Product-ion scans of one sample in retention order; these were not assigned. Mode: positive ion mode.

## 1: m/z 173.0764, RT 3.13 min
134.8040 1000

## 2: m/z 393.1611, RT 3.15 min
149.0109 238
198.9908 227
251.1689 119
260.8260 160
267.0339 161
268.1303 1000
269.1104 260
279.0673 316
333.9750 139
335.0418 147
352.0046 151
373.2329 154
374.9401 139
376.3510 151

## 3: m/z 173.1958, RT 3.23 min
111.0880 1000
112.0803 77
125.0220 274
126.0845 164
143.0527 134
153.0718 397

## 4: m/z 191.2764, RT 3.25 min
154.2394 121
161.2988 55
161.8656 337
172.5219 329
173.0529 1000
173.9907 337

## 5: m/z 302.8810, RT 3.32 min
161.0635 155
225.0532 90
257.0451 191
261.2074 147
263.8087 88
265.0934 94
272.1147 216
273.0529 100
280.7657 153
283.0288 1000
283.2814 112
284.0505 224
285.0433 637
286.2407 95

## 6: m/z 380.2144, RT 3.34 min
257.9965 138
259.0702 162
278.1476 137
294.1229 129
309.8967 161
316.9698 136
321.0105 117
334.1499 1000
335.1010 294
361.2296 230
361.9383 137
363.0191 148
365.2687 124
373.4284 161

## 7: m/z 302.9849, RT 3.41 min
158.0843 80
201.1781 185
217.0628 161
241.1084 101
256.0284 147
261.0856 88
267.1157 115
279.3420 86
279.9597 93
280.7903 340
283.1136 1000
284.0791 478
285.0331 150
300.7719 94

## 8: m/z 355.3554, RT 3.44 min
183.2094 243
199.0664 207
248.0226 312
294.0371 397
295.1345 588
297.9606 282
319.0219 189
326.0735 343
327.1237 762
328.0068 187
332.0077 231
336.1658 382
336.9508 1000
337.1262 285

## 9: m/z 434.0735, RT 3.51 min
193.1884 262
218.0961 533
221.1975 185
249.0309 769
275.0395 159
330.9417 145
372.0368 144
388.1010 903
389.1284 206
398.1935 149
414.1645 166
415.0948 205
416.0853 1000
417.1190 310

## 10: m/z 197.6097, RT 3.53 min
125.0881 1000
125.1683 250
152.9284 124

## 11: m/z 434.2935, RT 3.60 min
286.9905 276
305.0227 259
318.0995 253
336.0055 343
354.0419 331
398.0033 336
410.9298 268
412.4306 334
415.0042 344
415.2377 293
416.0483 1000
417.0410 655
425.1814 322
432.0224 377

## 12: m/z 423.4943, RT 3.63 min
215.1082 103
295.9448 110
310.0508 114
336.0252 102
363.1829 124
376.0744 99
387.1658 1000
387.7722 101
388.1361 168
399.0486 111
405.1718 829
406.1350 232
407.1647 136
419.4313 96

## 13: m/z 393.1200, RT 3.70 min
148.9994 74
216.0546 350
268.1300 127
269.1825 34
282.0596 28
300.0522 1000
301.0930 131
333.1000 78
343.0421 53
361.1187 228
361.9846 27
374.0754 37
375.0669 261
376.1212 70

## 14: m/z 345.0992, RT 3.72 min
169.0394 197
313.0728 1000
314.0992 142
325.1245 24
327.0907 83

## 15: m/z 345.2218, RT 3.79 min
169.0863 129
313.0797 1000
314.0823 158
326.1190 56
327.0308 98
328.1094 65
336.0862 21

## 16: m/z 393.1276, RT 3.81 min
166.9944 247
268.1423 818
269.1458 300
279.0161 415
300.0672 1000
323.2171 265
329.0501 226
335.2387 370
361.0544 217
374.1264 751
375.0177 405
375.3573 261
375.8661 241
376.1465 356

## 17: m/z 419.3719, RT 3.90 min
165.0442 99
274.0740 286
275.0461 35
292.0780 302
293.1332 27
391.1517 68
392.1538 20
401.1237 1000
402.1028 183

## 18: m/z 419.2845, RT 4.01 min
165.0909 31
246.0728 34
274.0594 146
284.9286 31
291.7755 36
292.0779 121
292.9924 37
307.1283 52
383.1068 39
391.1863 53
399.8970 34
400.2875 52
401.1006 1000
402.1044 244

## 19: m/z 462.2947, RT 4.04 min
227.1208 135
228.0669 30
355.1049 32
373.1030 70
391.1810 147
401.1621 147
416.2519 30
418.0930 35
419.1422 122
433.2232 133
435.2318 38
443.1672 46
445.1959 1000
446.2116 170

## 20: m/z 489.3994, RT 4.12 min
177.0766 775
189.0442 442
215.0993 579
239.0988 798
251.1324 371
283.1896 454
295.0806 562
339.1321 496
383.1604 405
401.1808 1000
415.8994 369
445.1628 609
471.0849 355
472.0604 375

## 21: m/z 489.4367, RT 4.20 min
177.0295 539
189.0530 472
215.0619 428
221.0040 441
239.0866 770
339.1378 482
383.1552 610
401.1084 742
429.0704 975
445.2039 989
470.8530 447
471.1703 822
472.1016 1000
472.9543 478

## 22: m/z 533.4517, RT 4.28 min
177.1117 627
189.0348 411
221.0590 564
222.1914 358
239.0650 578
283.1507 568
295.1176 754
339.1310 663
383.1655 362
427.1989 486
445.1205 809
445.3887 467
489.2635 1000
515.0115 352

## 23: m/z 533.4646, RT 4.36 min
177.1224 363
221.0553 304
239.0928 288
295.1315 504
319.0311 236
383.2400 342
445.0779 382
445.3293 258
489.1873 1000
499.0485 242
514.1088 340
515.2003 633
516.1367 338
516.8529 282

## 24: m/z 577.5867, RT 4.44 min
177.0710 471
189.0489 510
214.9630 395
233.0072 328
283.0864 808
284.1572 317
295.1442 501
309.0880 477
383.0983 344
489.2474 955
533.2568 1000
554.9282 346
558.9802 945
561.1702 650

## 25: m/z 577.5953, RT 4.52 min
252.9772 116
361.9467 135
378.1743 152
492.0763 113
533.1915 189
540.1085 841
541.1201 1000
542.0614 326
543.0723 631
543.2869 112
558.1426 108
558.9052 202
559.9990 178
561.2943 102

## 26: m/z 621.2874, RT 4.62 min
215.0737 599
320.0203 381
371.0924 448
459.0745 479
471.2611 424
533.2120 742
575.0553 446
577.2585 776
584.0294 427
585.9022 489
601.9492 726
603.2358 1000
604.1470 542
605.0543 402

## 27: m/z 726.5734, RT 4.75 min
283.1770 25
621.2432 21
665.2748 36
691.4064 21
709.3040 1000
709.5016 117
710.2914 282

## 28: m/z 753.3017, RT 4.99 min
574.2911 460
615.5533 446
703.2032 570
714.9495 459
716.1387 517
717.0648 789
725.4887 639
732.8156 570
733.1272 896
734.0483 909
734.3486 1000
735.0946 727
736.0516 477
742.8584 885

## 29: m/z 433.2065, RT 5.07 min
195.1098 477
196.2008 56
223.1065 1000
224.0606 131
251.0512 496
252.0596 131
385.0012 57
396.1431 64
397.1466 157
401.0772 47
413.1333 123
414.1544 107
415.1284 342
416.1236 182

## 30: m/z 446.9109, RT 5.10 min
209.1660 412
237.1400 1000
238.1359 147
265.1063 225
266.0811 75
283.0728 51
409.1775 51
411.1214 113
412.2305 79
427.1145 115
428.1401 135
429.1782 487
430.0870 78
430.2642 46

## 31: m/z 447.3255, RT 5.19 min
181.1999 24
209.1407 338
210.1224 34
237.1370 1000
238.1396 125
265.0872 272
266.0384 46
411.1196 40
412.1066 21
429.1653 125

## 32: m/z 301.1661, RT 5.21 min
199.0284 174
217.0704 741
218.0552 166
239.0945 187
241.0276 259
255.1073 251
257.1125 192
258.0427 145
259.0662 1000
265.1668 164
272.8684 167
281.0775 326
283.1260 805
284.0372 214

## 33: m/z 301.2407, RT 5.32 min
195.0712 123
199.0797 217
217.0502 250
239.1040 313
241.0356 431
255.0562 449
257.0471 132
259.0984 1000
265.0547 123
271.1424 115
281.1312 221
282.1102 111
283.0576 858
284.2233 116

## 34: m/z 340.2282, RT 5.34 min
159.1752 93
173.0496 225
201.0479 337
215.0908 132
225.0296 96
243.0788 1000
244.0384 158
261.0746 658
262.0297 111
303.0395 83
320.1953 93
321.1263 238
322.1475 248
323.0774 193

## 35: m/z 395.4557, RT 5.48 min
269.1169 226
271.0711 105
297.0339 105
307.1722 103
335.0460 252
336.1270 110
347.9207 107
349.0970 103
351.1323 171
359.1064 171
367.1368 140
376.1073 311
377.1313 1000
378.1455 220

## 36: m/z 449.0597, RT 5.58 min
237.1253 283
289.0131 174
291.0658 355
315.1456 197
389.9900 213
395.1716 328
403.0928 205
411.0262 189
413.1549 704
415.1312 706
429.1200 1000
430.1432 439
431.2037 649
432.1263 327

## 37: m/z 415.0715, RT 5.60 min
255.0335 152
271.1399 205
301.1056 157
316.0525 156
335.1062 176
351.0631 157
367.1074 253
369.1119 218
377.1153 171
379.1308 323
395.1138 616
396.1169 209
397.1481 1000
398.0551 242

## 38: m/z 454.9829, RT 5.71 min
273.0622 159
355.0904 693
373.1525 266
395.0756 229
409.0848 175
410.1251 180
411.1762 159
418.0997 147
427.0878 340
435.1314 670
436.1208 368
437.1187 1000
438.1227 426
439.0533 156

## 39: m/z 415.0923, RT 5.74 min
260.1664 115
315.1090 124
337.0451 103
351.0974 117
353.1879 103
355.0825 235
369.1320 288
377.1772 131
379.1262 251
383.1122 103
395.1451 621
396.1516 220
397.1418 1000
398.1202 203

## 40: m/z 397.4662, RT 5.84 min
255.0762 332
273.1013 665
295.0669 297
309.1485 243
313.0760 202
315.1233 561
319.1387 429
337.1418 604
351.1478 326
355.1216 373
369.1603 250
378.0631 223
379.1352 1000
380.1629 231

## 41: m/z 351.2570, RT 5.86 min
167.1059 60
275.1666 89
289.0360 68
291.1115 193
292.9733 66
305.1309 158
307.1469 257
308.0334 134
313.1017 62
331.2458 139
332.9626 84
334.0678 119
336.0491 1000
337.0500 92

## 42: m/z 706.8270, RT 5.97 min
380.2094 22
398.3079 450
399.2749 76
440.3344 35
560.3065 1000
561.2935 444
562.3906 106

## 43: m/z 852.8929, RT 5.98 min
398.2856 294
399.3254 65
688.5535 30
706.3842 1000
707.4252 497
708.3740 73
708.5309 34
787.6685 22
790.3672 26
805.3545 21

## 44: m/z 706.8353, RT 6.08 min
341.1068 22
380.3404 22
389.1010 77
390.1091 27
398.3031 334
399.3419 103
560.3390 1000
561.3281 385
562.3754 90
688.2979 86
689.3222 52

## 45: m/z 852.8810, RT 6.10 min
389.1096 95
398.3648 211
423.1467 175
451.1322 152
453.1856 105
485.1039 131
486.0194 87
487.0846 144
706.4068 1000
707.4095 332
708.3613 125
789.1703 146
790.1663 111
791.2257 68

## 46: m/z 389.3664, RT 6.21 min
276.1049 304
277.0574 124
288.0551 131
330.0770 138
344.1787 1000
345.1506 233
346.1996 450
347.1408 196
360.1402 217
370.1722 249
371.0519 179
372.1667 225
374.1297 654
375.1185 122

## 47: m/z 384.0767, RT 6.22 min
229.1528 66
289.1345 79
295.1600 91
307.0803 239
309.1065 77
323.1171 99
333.0741 115
337.1519 201
338.1478 89
347.1935 151
349.1539 223
355.1023 201
365.1489 1000
366.1895 177

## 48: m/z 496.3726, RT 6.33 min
362.1827 100
411.1143 125
412.1910 78
424.1806 62
425.1475 162
429.2352 88
442.2145 194
460.1698 403
461.2029 202
465.1320 83
477.1935 180
478.2142 1000
479.1613 358
480.1659 143

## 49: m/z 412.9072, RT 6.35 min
177.0458 73
242.1376 79
260.2133 69
281.1185 109
349.1478 124
351.1659 59
367.1739 70
369.1020 296
375.1558 65
377.0914 90
393.1107 1000
394.1266 258
395.1317 666
396.0927 120

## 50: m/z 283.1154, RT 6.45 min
213.1598 144
223.1282 205
224.0535 158
228.0591 171
237.1153 256
238.9973 542
240.0217 144
241.0869 542
242.1102 217
246.0359 1000
253.1594 524
263.0795 354
264.1230 321
265.0292 160

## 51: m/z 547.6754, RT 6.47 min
232.9796 85
234.9454 35
285.1339 343
286.1280 102
292.9293 56
294.9476 34
300.0344 36
359.9900 229
362.0138 87
420.0293 1000
421.0236 176
422.0372 399
459.9996 80
461.9812 35

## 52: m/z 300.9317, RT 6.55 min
187.0135 100
203.0182 58
215.0245 71
217.0180 162
227.0913 58
231.0023 43
239.1134 40
241.0496 52
255.0692 81
259.1417 47
265.0779 193
281.0228 38
283.0791 1000
284.0743 88

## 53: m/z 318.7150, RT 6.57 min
176.9985 38
205.0380 49
217.0340 71
230.9521 106
249.0531 61
257.0536 172
265.0738 76
267.0702 41
283.0805 515
288.0385 79
299.1202 211
300.1293 68
301.0985 1000
302.0621 63

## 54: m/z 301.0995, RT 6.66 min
187.0773 184
217.0431 152
229.0833 176
231.0518 280
239.0464 198
241.0464 126
253.0401 128
255.0877 131
257.0558 226
263.0261 173
281.0842 1000
282.0421 301
283.0843 574
299.0990 178

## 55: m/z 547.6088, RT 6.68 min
232.9441 98
234.9601 28
292.9171 83
294.9737 52
359.9875 247
360.9807 27
361.9970 103
420.0129 1000
420.9998 155
422.0160 431
460.0559 101
462.0662 42
528.2868 34
529.2176 34

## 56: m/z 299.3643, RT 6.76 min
187.0457 120
212.9855 38
217.0352 48
231.0065 298
239.0594 116
241.0266 112
243.0144 53
253.0910 85
255.0716 41
257.0758 133
263.0616 153
271.0530 33
281.0620 1000
282.0598 168

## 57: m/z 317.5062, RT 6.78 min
217.0468 65
231.0173 481
247.0958 54
249.0283 523
250.0270 84
255.0732 115
257.0385 63
259.0250 102
267.0363 273
273.0411 161
281.0355 275
282.0680 54
299.0621 1000
300.0539 166

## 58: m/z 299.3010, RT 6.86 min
186.9544 93
189.0762 76
213.0922 67
224.9457 75
231.0224 325
238.9930 151
241.0099 139
253.0450 258
255.0541 167
257.0715 205
263.0495 178
279.1360 85
281.0767 1000
281.9901 101

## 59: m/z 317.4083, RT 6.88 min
204.9996 72
217.0236 107
231.0033 285
247.0253 68
249.0639 142
255.0270 86
257.0814 158
259.0031 117
266.9645 161
273.0609 93
281.0451 166
298.1268 119
299.0475 1000
300.0684 96

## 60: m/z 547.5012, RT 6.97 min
232.9160 60
234.9273 43
292.9842 71
294.9677 38
299.9329 31
332.9680 23
359.9937 220
361.0139 56
361.9856 128
420.0258 1000
421.0477 214
422.0071 468
460.0202 102
528.1888 20

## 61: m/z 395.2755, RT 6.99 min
243.1114 353
255.1026 173
291.1239 277
293.1165 210
301.1531 165
319.1116 153
331.1555 255
333.1513 183
335.1055 268
337.1173 168
349.1223 338
359.1473 198
377.1432 1000
378.1483 223

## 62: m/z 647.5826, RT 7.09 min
500.2685 57
557.2640 207
558.2762 82
575.2933 76
585.2505 142
586.2529 61
601.3142 139
603.2726 1000
604.2783 259
605.1998 60
611.2556 79
619.3232 84
629.2404 562
630.2552 238

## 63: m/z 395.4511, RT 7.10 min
243.1247 274
291.1389 185
293.1244 186
307.1838 172
331.1854 274
333.1520 210
335.1397 218
337.1396 307
349.1931 442
351.1605 195
359.1307 222
376.1313 170
377.1489 1000
378.1406 200

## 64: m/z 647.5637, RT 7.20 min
391.9700 113
557.2975 236
575.2980 78
585.2675 200
586.2903 80
601.3254 168
603.2639 1000
604.2375 246
605.2665 85
619.2996 209
628.2195 179
629.2714 917
630.2548 337
631.2698 205

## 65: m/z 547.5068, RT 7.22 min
232.9446 86
234.9710 63
292.9793 103
294.9363 33
299.9834 29
301.9937 30
332.9609 26
359.9878 255
361.9631 87
420.0236 1000
421.0304 196
422.0475 386
460.0874 85
462.0491 34

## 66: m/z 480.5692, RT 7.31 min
252.0442 29
378.1066 42
398.2123 56
401.2162 39
416.2532 52
417.2915 22
419.2773 22
426.2710 81
427.2495 37
444.2344 428
445.2083 117
462.2390 1000
463.2122 341

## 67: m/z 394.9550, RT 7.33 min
287.1868 127
319.1745 100
331.1915 205
333.1530 273
335.1375 101
347.1862 333
349.1371 130
351.1447 128
357.1432 174
359.1336 302
375.1495 1000
376.1541 212
377.1432 788
378.2439 111

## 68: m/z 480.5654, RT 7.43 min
378.1652 35
394.2468 28
398.2415 52
401.2762 49
416.2366 59
419.3153 31
426.2659 102
427.2969 38
444.2342 426
445.2008 172
446.2974 44
462.2149 1000
463.2153 298
464.2373 33

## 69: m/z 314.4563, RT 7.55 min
195.1469 76
233.1684 115
250.2059 562
251.2225 218
267.2155 160
268.2128 1000
269.1403 121
271.1292 65
287.0917 73
295.0795 142
296.2383 943
297.1394 241
298.2137 87
299.1152 58

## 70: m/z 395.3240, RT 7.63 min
243.1271 498
263.1609 255
281.1387 286
291.1636 358
293.1428 339
307.1368 360
317.1192 304
331.2428 501
335.1047 303
349.1866 893
359.1689 426
375.1263 301
377.1653 1000
378.1426 265

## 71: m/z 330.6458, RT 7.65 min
239.1823 32
241.0714 30
266.2371 486
267.2705 95
268.1927 28
269.1047 21
284.2283 1000
285.2812 181
294.2705 23
295.1317 27
312.2147 365
313.2075 56
314.2090 88

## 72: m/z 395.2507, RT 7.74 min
243.0933 552
263.1217 250
281.1145 307
289.1107 217
291.1121 372
293.1418 219
307.1680 335
317.0975 251
331.1856 378
335.1470 384
349.1588 1000
350.1845 351
359.1371 415
377.1734 691

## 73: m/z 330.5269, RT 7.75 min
241.0971 151
266.1798 524
273.1191 134
275.0812 185
284.1871 1000
285.1291 157
287.0959 260
289.1279 131
294.1528 123
311.1734 465
312.2287 671
313.1014 373
314.2277 231
316.1018 147

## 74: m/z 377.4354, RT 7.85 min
225.1256 329
239.0973 137
291.1233 135
303.1284 141
313.1641 125
317.1432 288
319.1764 146
331.1812 935
332.1762 244
333.1516 126
335.1290 421
349.1748 223
359.1614 1000
360.1811 237

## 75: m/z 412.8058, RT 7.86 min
223.1044 190
283.1244 159
311.1499 127
319.1367 143
335.1973 174
337.1132 412
353.1283 200
355.1556 1000
356.1513 116
359.1217 174
377.1746 487
393.1650 254
394.1554 126
395.1636 854

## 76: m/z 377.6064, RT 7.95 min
225.0857 123
275.1136 128
291.1489 115
303.1404 188
313.1798 111
317.2019 272
319.1548 135
331.1591 688
333.2033 147
335.1403 153
341.1404 233
349.1855 238
359.1400 1000
360.1423 177

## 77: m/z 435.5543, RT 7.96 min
373.1537 73
374.1403 26
375.1842 222
389.2395 35
391.1890 1000
392.1992 239
416.2164 38
416.8195 31
417.1522 175
418.1291 64
419.1608 111

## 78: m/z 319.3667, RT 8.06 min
187.0404 43
204.9870 60
217.0532 76
231.0240 336
232.0135 53
249.0765 123
255.1004 53
257.1250 119
265.1099 113
267.0329 200
283.0926 952
284.1135 183
301.0875 1000
302.0763 163

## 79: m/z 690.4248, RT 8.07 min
354.0239 42
372.0151 90
373.0360 220
374.0202 54
602.0366 79
628.0854 57
647.1335 30
654.1242 223
655.1325 159
670.1727 74
671.1982 43
672.1251 1000
673.0902 360
674.1448 76

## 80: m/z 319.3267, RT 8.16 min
187.0679 55
217.0526 88
231.0261 323
232.0363 48
249.0318 139
255.0914 43
257.0953 85
265.0947 78
267.0235 195
275.1394 57
283.0945 888
284.0962 167
301.0816 1000
302.1205 158

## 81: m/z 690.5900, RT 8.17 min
371.1053 61
372.0247 74
372.9886 236
374.0134 58
601.9857 51
654.0921 230
654.9584 55
655.1547 69
655.3908 88
671.2349 118
672.0963 1000
673.0828 307
673.2634 62
674.1219 135

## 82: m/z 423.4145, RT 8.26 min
166.0849 262
295.0630 897
338.0436 171
339.1077 116
351.0823 312
351.2485 116
355.1237 578
356.0944 377
364.2718 118
369.1188 454
378.1851 164
404.2628 1000
405.3128 395
406.1725 206

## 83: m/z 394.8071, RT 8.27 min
225.0930 129
241.0570 111
243.0647 1000
293.1345 105
309.1542 87
325.1438 126
331.1879 142
333.1263 164
335.1669 185
349.1476 376
359.1682 165
375.1486 334
376.2332 127
377.1550 366

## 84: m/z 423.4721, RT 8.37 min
179.0253 79
267.1351 81
295.1202 133
324.2899 79
339.0500 83
355.1060 322
356.1415 126
378.1700 85
379.2052 198
382.0541 105
404.2099 317
405.1819 1000
406.2153 221
407.1714 83

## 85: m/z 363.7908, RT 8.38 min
121.0256 670
157.0969 674
235.0750 196
241.0920 393
243.1395 466
249.1418 407
267.0862 193
277.1483 1000
279.1815 206
303.1572 326
321.1140 214
335.1682 539
344.2519 202
345.1457 775

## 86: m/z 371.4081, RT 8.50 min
197.1085 105
223.0908 71
237.1287 79
241.1192 595
242.0894 102
307.1721 423
308.2115 131
309.1319 89
317.1838 118
318.1422 53
335.1548 616
336.1803 186
353.1465 1000
354.1437 186

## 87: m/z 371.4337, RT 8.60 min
113.1109 52
197.1130 118
223.1678 88
237.1729 81
241.1332 693
242.1640 99
307.1939 491
308.1809 85
309.1641 67
317.1725 117
335.1609 669
336.1519 133
353.1287 1000
354.1129 227

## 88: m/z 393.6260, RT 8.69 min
281.0556 177
333.1010 243
337.1600 182
346.3036 145
347.2380 169
349.1299 244
351.1745 325
356.2123 252
357.0750 220
359.1688 267
374.1726 306
375.1588 1000
376.1649 184
377.2037 270

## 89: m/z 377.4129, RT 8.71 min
279.1388 114
299.1616 92
313.1779 90
315.1972 75
317.1715 155
319.1244 174
331.1936 642
332.2172 182
333.1717 73
335.1292 55
341.1399 239
357.1498 79
359.1518 1000
360.1201 168

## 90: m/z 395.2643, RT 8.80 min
199.0914 315
225.1066 1000
226.1310 225
238.0849 183
239.1031 203
243.0870 914
255.0634 169
278.1597 137
303.1715 134
317.1278 135
319.1127 141
331.1599 267
359.1771 228
377.1720 403

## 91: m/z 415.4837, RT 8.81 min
119.0795 892
133.0876 112
227.0869 112
295.0372 386
330.2420 122
361.1793 291
373.1799 349
378.1625 177
379.2113 177
393.0869 135
396.2253 631
397.1914 1000
398.1581 311
398.9206 116

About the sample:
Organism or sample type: Fungi
Instrument: amaZon X
Study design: Crude extracts of many fungal strains isolated from plant root endosphere were profiled by UPLC-ESI-MS/MS for chemotaxonomy. Each run is a different strain in pure culture.
Preparation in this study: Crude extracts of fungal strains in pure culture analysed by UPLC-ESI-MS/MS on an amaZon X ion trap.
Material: crude extract of pure fungal culture
Setting: root endosphere isolate
Method: UPLC-ESI-MS/MS, amaZon X
Title: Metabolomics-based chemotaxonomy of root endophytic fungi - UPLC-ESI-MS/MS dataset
